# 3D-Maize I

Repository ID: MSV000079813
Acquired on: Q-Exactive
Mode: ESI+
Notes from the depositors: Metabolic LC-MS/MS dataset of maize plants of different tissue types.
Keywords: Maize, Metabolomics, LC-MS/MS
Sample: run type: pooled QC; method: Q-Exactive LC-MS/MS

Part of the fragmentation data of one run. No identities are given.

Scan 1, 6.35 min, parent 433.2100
m/z:
433.2065; 389.1819; 217.1104; 202.1094; 173.0811; 156.0758; 155.0702; 149.0247; 129.0563; 111.0456; 101.0612; 87.0455; 83.0502
Relative:
395; 112; 163; 30; 216; 115; 1000; 39; 53; 145; 78; 141; 50

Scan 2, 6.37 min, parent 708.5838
m/z:
668.0823; 628.6823; 622.9325; 531.4666; 498.4446; 458.4147; 457.4070; 447.3525; 290.2261; 289.2192; 236.1521; 147.0486; 101.0977; 95.0174; 83.0861
Relative:
49; 51; 56; 80; 48; 174; 469; 70; 86; 1000; 56; 85; 957; 381; 325

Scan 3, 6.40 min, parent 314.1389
m/z:
287.1107; 286.1070; 286.0776; 269.0997; 268.0965; 268.0691
Relative:
182; 615; 33; 206; 1000; 56

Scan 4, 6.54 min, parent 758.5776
m/z:
758.5881; 672.5244; 671.5220; 185.0794; 184.0734; 125.0000; 86.0970
Relative:
94; 65; 124; 60; 1000; 52; 102

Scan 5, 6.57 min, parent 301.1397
m/z:
239.2050; 148.9840; 118.9016; 113.0613; 95.0868; 90.9781; 89.1106
Relative:
60; 113; 58; 1000; 57; 229; 53

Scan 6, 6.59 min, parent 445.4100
m/z:
445.4050; 327.1820; 149.0252; 95.0870; 90.9776; 87.0456; 81.0715
Relative:
1000; 62; 264; 53; 57; 44; 42

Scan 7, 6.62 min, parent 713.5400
m/z:
713.5344; 600.5126; 599.5054; 134.1072; 128.0287; 107.0880; 95.0868; 93.0712; 83.0870; 81.0707; 80.0726
Relative:
1000; 64; 205; 24; 26; 26; 44; 37; 27; 78; 29

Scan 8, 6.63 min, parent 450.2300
m/z:
435.2190; 434.2099; 433.2068; 433.1516; 389.1868; 315.1902; 217.1071; 173.0810; 156.0756; 155.0702; 111.0456; 83.0866
Relative:
31; 236; 746; 33; 94; 108; 176; 182; 89; 1000; 115; 37

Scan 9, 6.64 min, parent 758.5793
m/z:
758.5893; 672.5242; 671.5216; 185.0767; 184.0734; 184.0507; 125.0001; 86.0970
Relative:
102; 91; 157; 58; 1000; 37; 42; 84

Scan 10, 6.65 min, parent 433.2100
m/z:
433.2065; 389.1870; 230.9867; 217.1070; 173.0808; 163.0000; 156.0757; 155.0702; 129.0558; 127.0765; 111.0457; 101.0612; 83.0503
Relative:
389; 82; 69; 187; 232; 199; 91; 1000; 40; 36; 147; 31; 39

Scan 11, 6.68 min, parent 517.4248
m/z:
499.5119; 440.6559; 407.2751; 373.3955; 315.1943; 224.0740; 177.0145; 113.9721; 95.0866; 90.9779; 87.0928; 85.0772
Relative:
448; 480; 541; 467; 902; 460; 425; 514; 584; 1000; 598; 453

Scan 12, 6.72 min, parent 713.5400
m/z:
713.5361; 599.5018; 328.3078; 290.0780; 247.7318; 238.9987; 215.1833; 133.0872; 123.1321; 121.1027; 108.0444; 97.1026; 95.0870; 82.0237; 81.0713; 81.0669
Relative:
1000; 181; 24; 26; 23; 23; 22; 23; 26; 27; 19; 22; 105; 20; 109; 22

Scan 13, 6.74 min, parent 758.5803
m/z:
758.5861; 672.5250; 671.5209; 185.0768; 184.0734; 125.0015; 86.0970
Relative:
106; 81; 162; 59; 1000; 43; 86

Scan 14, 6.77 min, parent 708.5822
m/z:
597.4965; 531.4714; 458.4180; 457.4070; 357.3238; 290.2272; 289.2191; 243.8150; 236.1516; 217.1275; 209.0508; 189.1333; 147.0487; 123.0116; 113.0283; 102.1009; 101.0965; 95.0174; 83.0870
Relative:
39; 57; 215; 442; 60; 245; 1000; 33; 39; 60; 36; 55; 139; 34; 38; 51; 917; 338; 401

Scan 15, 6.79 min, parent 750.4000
m/z:
711.3796; 710.3842; 709.3802; 695.3451; 694.3598; 693.3491
Relative:
461; 625; 1000; 67; 69; 158

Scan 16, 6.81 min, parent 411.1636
m/z:
411.1619; 395.3936; 366.1718; 345.2434; 345.2057; 345.1691; 343.2227; 301.1441; 231.9191; 188.0936; 148.9834; 130.9424; 95.0871; 90.9779; 87.0453; 85.0773; 83.0865
Relative:
1000; 24; 32; 27; 25; 48; 219; 36; 20; 81; 31; 21; 32; 44; 48; 21; 40

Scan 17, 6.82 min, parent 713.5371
m/z:
713.5359; 613.8254; 599.5145; 560.2137; 521.6204; 504.5584; 399.4557; 95.0867; 85.0947; 81.0712
Relative:
1000; 33; 158; 32; 31; 35; 30; 104; 29; 31

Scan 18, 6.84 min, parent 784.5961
m/z:
784.6016; 699.5601; 698.5424; 697.5385; 457.4079; 185.0768; 184.0734; 125.0014; 86.0971
Relative:
109; 40; 96; 223; 62; 112; 1000; 52; 88

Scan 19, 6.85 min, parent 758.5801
m/z:
758.5886; 684.5532; 672.5243; 671.5217; 185.0771; 184.0734; 125.0000; 86.0970
Relative:
148; 40; 105; 202; 50; 1000; 39; 85

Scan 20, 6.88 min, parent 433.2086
m/z:
433.2064; 389.1864; 230.9889; 217.1070; 173.0834; 162.9980; 156.0758; 155.0703; 129.0555; 111.0445; 90.9781; 87.0454; 83.0503
Relative:
357; 81; 116; 147; 195; 228; 113; 1000; 30; 161; 95; 36; 69

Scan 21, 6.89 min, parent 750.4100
m/z:
711.3801; 710.3834; 709.3804; 695.3478; 694.3519; 693.3492
Relative:
448; 530; 1000; 60; 74; 139

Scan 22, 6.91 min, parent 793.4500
m/z:
793.4504; 711.3785; 710.3853; 709.3801; 695.3574; 693.3599; 441.1165; 316.2574; 220.9046; 202.9344; 184.0750; 167.0077; 165.0107; 146.9999; 123.9829; 121.9673; 105.0709; 97.0605; 87.0452; 85.0773
Relative:
548; 630; 567; 1000; 43; 123; 39; 39; 37; 37; 36; 108; 654; 165; 118; 58; 35; 30; 36; 60

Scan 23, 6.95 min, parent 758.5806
m/z:
758.5875; 684.5527; 673.5315; 672.5261; 671.5220; 185.0770; 184.0733; 184.0507; 124.9998; 86.0969
Relative:
121; 37; 31; 86; 167; 49; 1000; 36; 47; 109

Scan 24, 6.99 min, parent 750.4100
m/z:
711.3801; 710.3825; 709.3798; 695.3450; 694.3535; 693.3480
Relative:
513; 536; 1000; 62; 68; 137

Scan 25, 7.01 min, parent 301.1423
m/z:
301.1448; 239.2041; 235.0213; 184.9804; 176.9900; 164.8326; 162.9994; 148.9836; 113.0600; 103.0402; 95.0867; 90.9781
Relative:
520; 93; 74; 67; 68; 70; 104; 111; 1000; 74; 68; 314

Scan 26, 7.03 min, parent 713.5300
m/z:
713.5339; 599.5037; 487.7568; 121.1027; 109.1025; 95.0869; 81.0712
Relative:
1000; 198; 26; 22; 27; 32; 75

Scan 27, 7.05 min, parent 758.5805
m/z:
758.5888; 684.5520; 672.5255; 671.5218; 185.0769; 184.0733; 184.0507; 125.0001; 86.0970
Relative:
141; 39; 94; 186; 54; 1000; 36; 47; 105

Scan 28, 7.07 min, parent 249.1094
m/z:
249.1123; 179.0949; 161.0839; 137.0838; 127.1158; 105.9781; 90.9776; 87.0452; 79.0554
Relative:
1000; 303; 366; 406; 193; 165; 210; 417; 289

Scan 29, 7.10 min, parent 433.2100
m/z:
433.2072; 389.1868; 230.9886; 217.1070; 173.0810; 162.9977; 156.0757; 155.0703; 149.0249; 135.0047; 111.0445; 90.9780; 87.0452; 83.0501
Relative:
365; 72; 83; 138; 249; 340; 109; 1000; 41; 36; 178; 110; 32; 38

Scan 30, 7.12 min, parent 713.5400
m/z:
713.5353; 599.5146; 555.3723; 270.7265; 107.0871; 95.0868; 92.9911; 81.0710
Relative:
1000; 149; 23; 24; 36; 44; 22; 39

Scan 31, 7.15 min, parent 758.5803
m/z:
758.5897; 684.5556; 672.5250; 671.5228; 185.0771; 184.0734; 125.0000; 86.0970
Relative:
124; 48; 106; 202; 48; 1000; 56; 92

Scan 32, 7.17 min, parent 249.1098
m/z:
249.1120; 179.0948; 161.0841; 137.0833; 110.0725; 90.9779; 87.0454; 81.0710; 81.0461
Relative:
1000; 251; 665; 182; 209; 359; 804; 296; 183

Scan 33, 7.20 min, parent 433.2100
m/z:
433.2065; 389.3076; 389.1850; 230.9886; 217.1080; 173.0833; 162.9976; 156.0748; 155.0703; 149.0247; 129.0563; 127.0765; 111.0444; 101.0609; 90.9782; 87.0453; 83.0503
Relative:
427; 42; 42; 119; 174; 229; 444; 58; 1000; 55; 34; 37; 188; 37; 144; 89; 41

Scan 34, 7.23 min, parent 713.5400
m/z:
713.5338; 599.5078; 550.0806; 355.0469; 109.1023; 95.0867; 90.9780; 81.0710
Relative:
1000; 50; 28; 27; 25; 47; 40; 55

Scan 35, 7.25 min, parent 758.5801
m/z:
758.5880; 684.5536; 672.5240; 671.5215; 185.0767; 184.0733; 124.9999; 86.0970
Relative:
138; 45; 109; 179; 48; 1000; 49; 96

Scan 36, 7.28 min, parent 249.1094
m/z:
249.1122; 227.0353; 161.0844; 156.1466; 151.0999; 124.0884; 115.0418; 90.9781; 87.0452; 81.0710; 79.0560
Relative:
1000; 177; 633; 166; 185; 173; 157; 640; 645; 238; 132

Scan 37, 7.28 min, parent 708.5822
m/z:
597.4966; 531.4739; 458.4163; 457.4070; 290.2265; 289.2195; 217.1273; 210.0889; 150.1207; 148.1219; 147.0487; 110.9192; 108.1093; 102.1003; 101.0966; 95.0174; 83.0869
Relative:
56; 60; 57; 246; 127; 1000; 48; 39; 32; 39; 79; 33; 34; 39; 693; 222; 269

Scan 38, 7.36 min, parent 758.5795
m/z:
758.5872; 684.5530; 672.5250; 671.5221; 185.0767; 184.0733; 125.0000; 86.0969
Relative:
133; 50; 102; 200; 41; 1000; 42; 91

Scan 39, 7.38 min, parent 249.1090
m/z:
249.1122; 220.2301; 165.0792; 161.0835; 137.0831; 124.0731; 90.9780; 87.0454; 87.0206; 81.0711
Relative:
897; 183; 229; 683; 370; 207; 415; 1000; 220; 329

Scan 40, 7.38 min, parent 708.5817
m/z:
641.3615; 457.4051; 361.3198; 290.2266; 289.2192; 223.2330; 147.0487; 134.9825; 121.9622; 101.0965; 95.0164; 95.0116; 90.9781; 89.0525; 83.0869; 79.9307
Relative:
52; 323; 54; 221; 1000; 42; 170; 48; 39; 713; 335; 66; 61; 44; 265; 38

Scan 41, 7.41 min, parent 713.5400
m/z:
713.5357; 600.5173; 599.5026; 543.7117; 360.8811; 334.0751; 254.9112; 187.2398; 179.9480; 123.1207; 90.9778; 83.0868; 81.0710
Relative:
1000; 35; 195; 28; 28; 31; 32; 25; 28; 26; 51; 30; 54

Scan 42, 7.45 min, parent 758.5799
m/z:
758.5894; 684.5540; 672.5264; 671.5219; 185.0768; 184.0734; 124.9999; 86.0970
Relative:
133; 40; 104; 193; 54; 1000; 51; 94

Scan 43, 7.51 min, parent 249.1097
m/z:
249.1128; 179.0949; 161.0842; 157.1427; 137.0835; 110.0723; 98.0734; 90.9779; 87.0453; 81.0711
Relative:
1000; 313; 416; 94; 111; 130; 90; 97; 412; 362

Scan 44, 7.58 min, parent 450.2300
m/z:
434.2100; 433.2067; 433.1540; 389.1871; 315.1905; 217.1074; 173.0814; 156.0760; 155.0702; 111.0456
Relative:
222; 832; 35; 48; 163; 168; 176; 99; 1000; 141

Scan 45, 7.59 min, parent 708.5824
m/z:
487.8788; 457.4149; 354.2924; 348.7118; 337.3604; 290.2250; 289.2190; 147.0490; 143.0770; 134.9834; 101.0965; 95.0170; 83.0867; 77.0847; 75.9001
Relative:
72; 141; 69; 75; 69; 118; 1000; 101; 63; 68; 821; 147; 120; 62; 53

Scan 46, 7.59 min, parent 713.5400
m/z:
713.5356; 599.5144; 441.3420; 109.1027; 95.0868
Relative:
1000; 142; 38; 39; 37

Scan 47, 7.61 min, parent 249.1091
m/z:
249.1124; 205.8211; 182.0017; 179.0945; 176.2151; 161.0842; 149.1098; 137.0833; 136.0882; 135.8259; 110.0723; 90.9779; 87.0451
Relative:
842; 133; 159; 287; 140; 1000; 164; 301; 183; 141; 327; 282; 287

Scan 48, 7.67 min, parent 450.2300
m/z:
434.2091; 433.2065; 389.1890; 315.1966; 217.1071; 173.0810; 156.0755; 155.0703; 111.0456; 90.9777; 83.0502
Relative:
229; 892; 107; 146; 193; 227; 93; 1000; 114; 34; 37

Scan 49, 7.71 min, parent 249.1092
m/z:
249.1130; 204.1266; 189.1151; 179.0949; 179.0810; 161.0835; 137.0836; 90.9779; 87.0454; 81.0711
Relative:
1000; 120; 120; 249; 105; 216; 196; 433; 447; 149

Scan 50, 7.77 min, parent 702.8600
m/z:
430.9120; 362.9259; 294.9440; 227.9551; 226.9513; 216.9224; 158.9640; 90.9771
Relative:
55; 206; 36; 35; 1000; 39; 477; 412

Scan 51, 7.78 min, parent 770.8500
m/z:
760.4894; 362.9261; 335.1717; 226.9514; 216.9261; 195.0033; 184.0734; 158.9640; 125.0011; 90.9772; 86.0971; 80.9492
Relative:
34; 125; 82; 523; 116; 365; 1000; 287; 36; 320; 128; 38
